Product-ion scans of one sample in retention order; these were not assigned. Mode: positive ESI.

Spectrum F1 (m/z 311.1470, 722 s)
Peak m/z|Height
311.150|48
293.139|61
293.096|77
279.158|48
221.115|69
181.084|100
159.063|52
123.042|89
109.099|53
95.048|49

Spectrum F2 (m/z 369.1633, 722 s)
Peak m/z|Height
295.170|40
294.877|47
225.110|44
202.107|52
177.111|100
175.096|59
164.871|62
159.047|51
110.034|35
105.033|54

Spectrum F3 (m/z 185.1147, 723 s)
Peak m/z|Height
156.916|49
146.013|14
130.157|25
107.084|31
101.965|43
98.945|6
96.959|15
90.902|82
84.959|100
67.054|49

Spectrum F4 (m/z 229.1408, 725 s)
Peak m/z|Height
207.965|23
197.132|4
197.070|60
191.080|11
174.128|27
144.960|14
144.937|61
141.934|100
108.090|9
62.980|45

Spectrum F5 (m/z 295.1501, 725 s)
Peak m/z|Height
295.152|100
288.891|28
266.726|49
265.135|51
255.076|27
237.109|43
169.897|19
103.128|16
90.975|28
84.080|36

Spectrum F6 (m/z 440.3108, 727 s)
Peak m/z|Height
440.311|100
401.918|11
278.904|11
263.104|11
228.178|25
227.175|20
167.160|9
154.091|8
125.050|8
84.082|8

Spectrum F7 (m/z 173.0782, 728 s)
Peak m/z|Height
161.120|42
131.927|25
128.069|100
125.918|40
113.937|20
97.970|64
96.959|15
92.902|56
86.952|28
70.065|69

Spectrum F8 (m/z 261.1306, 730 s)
Peak m/z|Height
261.131|100
219.098|9
204.100|23
199.883|7
199.145|15
145.099|8
133.959|4
128.051|29
87.977|30
84.958|23

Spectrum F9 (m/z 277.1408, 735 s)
Peak m/z|Height
277.141|100
262.178|49
261.133|28
253.026|42
213.129|43
129.023|35
126.985|29
124.990|75
69.069|68
60.052|39

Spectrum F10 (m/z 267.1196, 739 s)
Peak m/z|Height
250.908|18
208.860|8
193.080|43
188.905|34
177.073|74
165.047|67
165.008|11
149.067|72
133.072|100
110.093|29

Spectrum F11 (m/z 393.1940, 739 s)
Peak m/z|Height
393.199|100
331.189|17
322.760|21
249.106|37
177.053|20
143.083|16
126.947|20
111.046|35
84.959|24
84.080|21

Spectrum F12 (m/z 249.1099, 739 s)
Peak m/z|Height
234.118|44
205.119|62
191.011|31
188.903|30
188.036|51
187.119|32
162.099|38
129.879|68
123.078|49
107.073|100

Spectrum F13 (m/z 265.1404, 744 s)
Peak m/z|Height
265.140|98
252.971|19
205.048|100
193.082|75
184.880|43
177.061|41
142.117|8
133.977|55
122.069|70
116.908|61

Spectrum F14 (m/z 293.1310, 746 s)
Peak m/z|Height
293.134|100
287.880|14
252.145|9
251.125|18
178.871|16
96.920|13
90.974|13
82.063|17
82.001|17
62.982|20

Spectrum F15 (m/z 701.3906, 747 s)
Peak m/z|Height
701.392|100
670.618|10
647.544|5
568.880|3
562.352|3
498.768|6
423.206|7
354.094|5
315.076|5
167.081|5

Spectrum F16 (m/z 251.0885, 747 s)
Peak m/z|Height
236.134|41
208.174|37
205.117|100
192.103|72
153.035|31
152.113|96
151.072|40
84.960|39
62.076|30
62.024|43

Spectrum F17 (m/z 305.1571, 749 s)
Peak m/z|Height
305.158|100
237.967|7
225.963|5
219.136|5
205.088|8
187.133|7
165.051|14
135.076|8
100.039|12
81.069|12

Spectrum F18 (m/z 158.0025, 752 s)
Peak m/z|Height
116.976|62
113.139|1
113.095|18
105.070|32
86.991|3
86.952|31
84.086|18
81.068|18
73.023|4
72.987|100

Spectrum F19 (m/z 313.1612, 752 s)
Peak m/z|Height
313.160|83
255.155|46
229.056|57
195.100|65
138.066|53
134.943|50
133.085|87
116.072|82
69.033|84
60.054|100

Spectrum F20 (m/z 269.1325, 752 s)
Peak m/z|Height
250.910|44
232.900|21
212.945|100
211.063|50
181.082|37
172.063|41
169.046|36
139.073|60
112.896|62
82.980|92

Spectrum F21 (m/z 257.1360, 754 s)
Peak m/z|Height
257.134|100
193.099|10
193.082|17
171.919|13
169.914|8
154.919|6
153.128|3
152.921|10
124.080|8
80.055|17

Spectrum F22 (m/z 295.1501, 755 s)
Peak m/z|Height
295.151|100
277.146|23
252.127|19
239.126|14
225.125|19
195.886|17
166.991|30
88.077|31
84.958|26
80.948|12

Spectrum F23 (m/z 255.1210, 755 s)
Peak m/z|Height
255.120|52
219.140|29
214.918|100
198.930|38
196.950|64
155.047|35
140.987|31
128.962|31
73.082|65
67.054|24

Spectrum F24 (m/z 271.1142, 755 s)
Peak m/z|Height
184.200|48
180.101|54
175.110|42
171.062|66
169.996|55
140.985|53
123.006|34
86.097|74
84.959|100
83.009|51

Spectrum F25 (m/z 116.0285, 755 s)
Peak m/z|Height
86.016|62
73.024|7
72.986|100
70.093|7
70.064|100
62.981|18
61.041|27

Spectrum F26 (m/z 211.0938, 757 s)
Peak m/z|Height
207.820|28
152.977|36
138.865|17
125.069|47
124.110|73
114.989|21
114.968|85
98.973|59
97.065|100
96.957|27

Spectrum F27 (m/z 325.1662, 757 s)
Peak m/z|Height
325.162|86
300.977|46
295.151|56
278.109|70
210.050|47
185.012|54
169.053|54
141.039|100
118.067|46
84.959|68

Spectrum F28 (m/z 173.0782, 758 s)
Peak m/z|Height
132.079|35
116.947|15
101.931|28
100.932|67
96.961|100
93.966|35
90.903|17
88.075|25
83.930|52
72.937|59

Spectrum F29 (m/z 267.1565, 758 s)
Peak m/z|Height
267.156|100
249.144|25
227.056|38
193.082|29
163.120|25
153.022|72
101.058|46
97.935|33
84.087|37
80.947|34

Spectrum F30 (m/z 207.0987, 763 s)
Peak m/z|Height
149.100|15
133.099|6
133.063|43
128.108|9
127.121|42
94.941|20
85.012|2
84.984|7
84.958|100
69.033|29

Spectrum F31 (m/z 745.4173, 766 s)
Peak m/z|Height
745.417|100
711.804|11
702.989|12
676.826|15
655.230|19
611.760|11
197.041|13
186.075|12
72.081|60
70.064|13

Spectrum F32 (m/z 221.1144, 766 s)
Peak m/z|Height
208.162|18
208.146|48
192.138|4
192.095|65
174.877|31
167.108|48
149.077|5
149.021|100
97.947|34
65.041|9

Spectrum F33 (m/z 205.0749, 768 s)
Peak m/z|Height
173.891|27
149.898|12
136.060|98
119.048|9
119.018|100
99.938|15
84.986|8
84.958|68
73.081|13
73.064|80

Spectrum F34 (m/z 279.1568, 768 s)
Peak m/z|Height
279.157|38
261.147|60
165.089|35
149.019|52
136.059|100
123.039|67
101.058|35
95.048|37
83.050|45
80.946|37

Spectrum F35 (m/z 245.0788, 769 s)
Peak m/z|Height
229.161|37
215.080|11
195.010|18
188.906|64
170.151|100
157.933|10
156.886|11
130.977|48
130.891|31
90.976|22

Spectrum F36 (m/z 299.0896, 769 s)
Peak m/z|Height
233.165|22
231.095|70
224.795|10
186.093|36
171.943|13
156.206|10
133.085|30
95.048|53
89.059|84
80.022|100

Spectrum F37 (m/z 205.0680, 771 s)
Peak m/z|Height
174.982|100
147.001|38
146.049|66
144.166|19
131.082|40
123.967|42
123.078|75
120.953|52
113.074|20
84.062|23

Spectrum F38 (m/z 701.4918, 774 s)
Peak m/z|Height
701.492|100
617.794|2
599.620|2
588.928|7
577.077|4
312.007|7
229.115|5
159.108|4
149.071|6
86.095|5

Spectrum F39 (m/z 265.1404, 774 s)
Peak m/z|Height
265.137|87
253.268|10
235.126|36
205.082|59
190.771|18
187.067|71
166.071|61
157.098|38
121.064|18
105.069|100

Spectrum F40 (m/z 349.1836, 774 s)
Peak m/z|Height
349.182|100
322.872|14
277.263|15
219.142|15
211.153|15
194.008|17
145.048|11
125.097|17
123.079|16
84.082|16

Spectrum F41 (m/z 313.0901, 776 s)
Peak m/z|Height
269.216|44
181.045|100
177.904|43
159.066|35
155.033|44
137.094|37
129.088|51
113.071|44
99.043|57
67.053|50

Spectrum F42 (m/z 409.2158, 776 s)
Peak m/z|Height
377.225|51
293.137|50
283.150|46
278.065|100
236.120|87
224.912|88
219.095|82
209.072|49
176.071|91
153.048|47

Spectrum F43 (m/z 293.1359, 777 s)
Peak m/z|Height
293.134|76
249.148|22
249.110|44
237.113|48
218.924|23
212.104|88
181.084|100
119.036|18
90.975|35
82.065|60

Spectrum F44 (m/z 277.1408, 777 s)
Peak m/z|Height
245.283|9
193.077|45
173.140|23
164.106|28
135.056|65
133.104|41
122.034|48
101.018|10
100.990|100
84.044|34

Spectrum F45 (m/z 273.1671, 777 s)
Peak m/z|Height
273.170|100
256.224|49
225.987|39
222.008|28
219.133|56
217.150|7
204.925|41
201.113|18
146.089|7
138.055|97

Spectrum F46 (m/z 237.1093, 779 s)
Peak m/z|Height
237.106|62
154.946|48
153.088|30
123.040|75
122.059|48
109.969|56
85.064|89
78.986|95
70.979|54
67.052|100

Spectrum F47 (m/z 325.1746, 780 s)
Peak m/z|Height
291.122|56
225.042|79
207.091|42
197.078|74
163.048|100
138.925|52
137.055|43
83.011|77
73.064|65
72.080|72

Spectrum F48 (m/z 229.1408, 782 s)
Peak m/z|Height
229.137|34
172.930|14
150.915|37
143.012|10
142.976|90
138.091|70
127.038|20
99.043|100
91.054|88
84.958|60

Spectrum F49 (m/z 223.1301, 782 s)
Peak m/z|Height
182.961|35
149.023|69
141.933|100
140.994|44
137.963|45
105.031|30
98.983|48
98.948|35
97.944|35
70.979|55

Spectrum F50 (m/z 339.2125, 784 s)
Peak m/z|Height
339.213|100
308.116|19
267.155|27
225.052|13
208.847|9
207.064|9
199.908|10
175.111|13
136.087|19
80.947|17

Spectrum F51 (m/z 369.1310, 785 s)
Peak m/z|Height
369.132|100
338.204|31
326.192|55
305.094|32
296.114|58
251.057|37
202.102|40
195.085|50
193.121|94
164.928|49

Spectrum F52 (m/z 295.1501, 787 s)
Peak m/z|Height
249.145|35
219.096|52
205.083|39
202.131|30
188.104|36
176.108|100
164.112|74
123.040|80
84.960|55
81.016|55

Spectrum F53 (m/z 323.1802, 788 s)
Peak m/z|Height
309.348|35
307.147|79
305.102|60
267.186|38
241.848|34
232.250|35
191.100|90
142.028|90
127.111|100
81.069|51

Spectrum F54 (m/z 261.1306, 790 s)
Peak m/z|Height
261.130|100
221.116|5
219.100|6
200.203|14
126.016|6
107.086|9
86.951|9
84.959|21
70.064|15
67.042|20

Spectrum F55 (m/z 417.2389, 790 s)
Peak m/z|Height
373.157|83
371.285|51
358.942|46
333.310|47
297.102|45
252.077|43
223.017|44
150.089|100
89.060|100
62.982|50

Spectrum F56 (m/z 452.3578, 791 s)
Peak m/z|Height
452.355|100
348.218|10
321.164|11
320.181|14
304.126|9
240.191|17
232.886|12
210.111|12
139.074|23
62.980|17

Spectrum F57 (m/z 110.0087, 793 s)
Peak m/z|Height
108.073|18
99.861|11
93.031|45
81.970|5
81.937|100
78.993|56

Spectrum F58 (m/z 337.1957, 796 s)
Peak m/z|Height
337.198|100
319.189|69
293.072|57
291.154|59
251.154|71
245.112|44
220.141|42
205.155|48
111.005|56
97.967|69

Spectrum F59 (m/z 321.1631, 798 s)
Peak m/z|Height
321.164|100
281.126|20
263.330|31
257.082|34
249.150|31
235.092|33
186.925|28
149.054|27
123.041|47
100.989|36

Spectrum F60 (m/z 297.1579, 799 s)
Peak m/z|Height
262.854|82
240.136|42
180.901|56
179.064|43
145.930|95
124.048|56
108.082|43
98.917|100
81.071|70
69.071|58

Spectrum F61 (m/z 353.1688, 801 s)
Peak m/z|Height
337.194|72
337.161|63
335.178|65
323.178|60
211.063|94
187.112|84
136.057|100
133.082|60
119.083|100
67.052|63

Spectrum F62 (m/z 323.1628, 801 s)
Peak m/z|Height
306.203|26
293.174|37
291.149|35
249.132|25
240.041|25
239.126|28
235.167|28
204.102|39
202.109|28
123.041|100

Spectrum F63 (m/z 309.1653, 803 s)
Peak m/z|Height
309.167|100
279.156|5
279.117|6
276.217|2
255.132|6
173.094|8
167.065|2
123.041|3
97.027|7
90.975|11

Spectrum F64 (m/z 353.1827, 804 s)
Peak m/z|Height
320.257|60
295.055|36
277.140|86
238.110|69
237.109|91
183.023|69
182.992|31
181.082|98
161.098|100
90.974|73

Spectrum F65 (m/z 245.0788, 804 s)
Peak m/z|Height
233.871|65
231.095|18
221.065|22
192.973|22
174.946|30
172.893|19
172.860|100
84.960|37
76.964|8
76.928|99

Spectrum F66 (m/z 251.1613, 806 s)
Peak m/z|Height
251.159|83
220.917|22
212.902|20
172.123|30
168.904|17
109.063|45
99.042|17
93.031|27
84.959|100
71.048|59

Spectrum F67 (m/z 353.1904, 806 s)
Peak m/z|Height
353.191|100
312.994|17
266.844|36
237.106|48
235.131|28
225.072|30
223.091|62
189.871|24
163.071|54
80.946|21

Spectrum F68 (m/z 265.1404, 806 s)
Peak m/z|Height
225.040|17
208.935|13
198.959|30
170.996|25
156.888|47
152.122|16
152.054|100
136.127|11
135.871|15
80.946|79

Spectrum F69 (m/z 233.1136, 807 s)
Peak m/z|Height
206.995|28
172.857|27
163.000|50
160.882|39
155.070|86
152.901|48
149.915|63
134.986|100
98.974|71
89.079|30

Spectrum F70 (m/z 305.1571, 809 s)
Peak m/z|Height
305.159|100
287.274|9
275.122|5
248.949|11
224.066|5
139.033|5
117.066|11
94.073|7
84.089|19
72.081|10

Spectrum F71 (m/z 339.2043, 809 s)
Peak m/z|Height
333.055|26
268.160|68
267.152|63
260.064|42
227.139|23
216.897|100
211.103|32
178.095|30
137.071|45
80.946|93

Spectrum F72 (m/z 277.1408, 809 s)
Peak m/z|Height
277.137|52
189.012|40
145.017|54
144.931|64
137.092|100
136.062|59
112.991|50
93.069|71
80.947|59
67.053|57

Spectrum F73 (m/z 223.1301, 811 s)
Peak m/z|Height
192.106|30
191.102|100
165.130|21
122.967|59
113.937|36
109.063|25
96.960|18
96.935|24
93.070|39
81.869|11

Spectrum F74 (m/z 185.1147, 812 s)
Peak m/z|Height
130.159|100
101.963|34
99.968|78
98.961|51
97.084|29
93.071|76
85.963|41
84.958|54
84.945|40
74.095|25

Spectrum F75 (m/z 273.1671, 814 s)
Peak m/z|Height
273.167|100
242.056|4
235.142|19
224.959|13
211.106|17
200.943|25
170.928|11
124.989|36
76.965|6
71.949|4

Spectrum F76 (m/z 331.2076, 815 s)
Peak m/z|Height
331.209|100
322.740|5
265.142|6
255.156|7
211.111|2
195.044|6
185.055|8
175.111|18
156.181|2
80.947|14

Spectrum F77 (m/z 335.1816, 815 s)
Peak m/z|Height
303.159|48
283.126|41
249.146|43
247.127|56
240.113|100
230.118|79
179.066|37
164.067|34
132.986|34
75.025|58

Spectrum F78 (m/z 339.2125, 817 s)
Peak m/z|Height
339.210|100
295.144|41
280.858|50
268.161|38
217.117|46
208.098|37
162.099|40
154.120|32
152.033|41
87.043|63

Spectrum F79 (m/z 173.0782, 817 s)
Peak m/z|Height
116.994|11
113.964|100
101.941|26
90.920|4
90.902|26
83.930|18
61.084|44

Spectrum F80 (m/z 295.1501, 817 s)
Peak m/z|Height
260.867|32
237.107|41
235.091|61
205.077|30
135.039|65
120.039|58
110.071|100
95.047|38
84.957|55
80.022|43

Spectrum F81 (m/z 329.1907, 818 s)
Peak m/z|Height
329.189|100
312.253|21
255.979|44
194.955|16
189.053|17
188.163|25
186.859|25
88.077|33
85.064|26
60.055|20

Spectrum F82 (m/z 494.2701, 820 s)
Peak m/z|Height
494.269|100
436.776|2
436.746|3
401.217|1
361.300|3
357.025|2
338.018|3
292.892|2
248.124|3
121.100|1

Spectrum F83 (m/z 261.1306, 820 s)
Peak m/z|Height
261.131|100
249.049|5
246.187|9
217.076|15
212.943|7
202.883|7
178.939|11
99.985|6
86.115|7
86.095|18

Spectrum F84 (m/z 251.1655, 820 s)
Peak m/z|Height
234.150|53
222.144|100
174.876|49
165.047|45
120.997|55
111.987|30
109.066|25
107.085|47
85.066|62
73.027|74

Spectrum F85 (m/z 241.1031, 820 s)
Peak m/z|Height
150.959|5
150.908|100
122.972|18
121.059|29
115.075|7
115.038|77
109.100|17
97.980|63
97.063|68
84.944|13

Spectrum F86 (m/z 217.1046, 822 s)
Peak m/z|Height
217.105|100
143.085|39
136.094|7
136.047|74
98.094|86
94.013|12
91.982|16
73.090|3
73.070|4
73.029|83

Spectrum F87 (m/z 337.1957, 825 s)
Peak m/z|Height
337.196|100
306.176|65
269.899|60
198.930|70
165.048|46
142.936|48
112.035|50
98.094|38
82.944|76
60.079|52

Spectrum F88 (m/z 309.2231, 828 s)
Peak m/z|Height
262.886|97
251.055|67
251.032|56
180.137|63
179.102|100
152.984|86
151.137|90
124.086|68
119.083|94
113.100|53

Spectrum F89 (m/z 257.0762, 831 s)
Peak m/z|Height
257.073|20
242.245|100
240.232|22
159.024|41
154.986|73
149.002|28
134.057|23
116.922|11
71.048|51
62.059|64

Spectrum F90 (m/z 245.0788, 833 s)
Peak m/z|Height
184.193|5
184.165|25
149.145|12
149.093|100
146.079|27
113.969|3
113.954|3
113.908|77
85.085|16
69.068|84

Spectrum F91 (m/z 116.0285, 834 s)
Peak m/z|Height
75.012|3
74.981|4
74.964|5
74.930|62
73.069|4
73.027|100
72.080|30
60.007|3

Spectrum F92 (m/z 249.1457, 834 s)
Peak m/z|Height
233.116|41
208.072|34
207.071|31
175.923|32
169.081|75
165.114|100
161.059|31
136.919|51
121.098|44
119.008|14

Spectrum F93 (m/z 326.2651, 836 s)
Peak m/z|Height
326.264|72
270.169|24
253.102|29
241.050|23
207.878|45
204.149|45
136.060|100
106.087|55
86.098|75
84.958|38

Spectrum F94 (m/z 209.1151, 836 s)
Peak m/z|Height
193.859|9
178.915|27
151.021|37
142.050|3
141.989|75
136.988|4
136.972|7
136.923|100
135.079|53
111.079|45

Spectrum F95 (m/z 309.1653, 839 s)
Peak m/z|Height
309.168|100
291.141|21
278.078|26
238.987|23
222.915|57
212.096|54
137.081|13
137.058|74
123.043|86
107.964|21

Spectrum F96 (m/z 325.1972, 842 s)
Peak m/z|Height
293.169|80
275.158|72
268.182|73
251.155|100
251.120|82
208.101|86
184.131|72
166.886|70
91.051|97
67.044|77

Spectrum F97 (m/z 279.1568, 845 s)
Peak m/z|Height
248.116|100
232.901|39
230.955|34
224.921|25
197.949|20
182.935|53
181.198|16
84.960|22
80.949|59
71.047|38

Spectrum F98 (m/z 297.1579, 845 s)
Peak m/z|Height
278.901|100
267.118|55
246.810|41
221.056|49
219.096|87
184.066|56
163.146|45
152.087|39
95.044|88
80.025|79

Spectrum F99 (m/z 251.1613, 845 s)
Peak m/z|Height
205.054|71
204.947|100
188.102|66
182.852|81
180.866|70
163.084|92
145.098|60
139.034|64
135.001|65
84.959|78

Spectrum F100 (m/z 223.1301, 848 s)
Peak m/z|Height
211.135|59
200.914|65
179.104|88
178.908|87
137.963|100
103.050|59
99.032|26
97.946|69
96.937|85
81.030|88

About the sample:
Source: Homo sapiens
Instrument: 6540 Q-TOF LC/MS
Treatment: IL-12/IL-18 plus anti-CD3/CD28
Material: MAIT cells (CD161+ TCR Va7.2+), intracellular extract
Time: 16 h
Dataset: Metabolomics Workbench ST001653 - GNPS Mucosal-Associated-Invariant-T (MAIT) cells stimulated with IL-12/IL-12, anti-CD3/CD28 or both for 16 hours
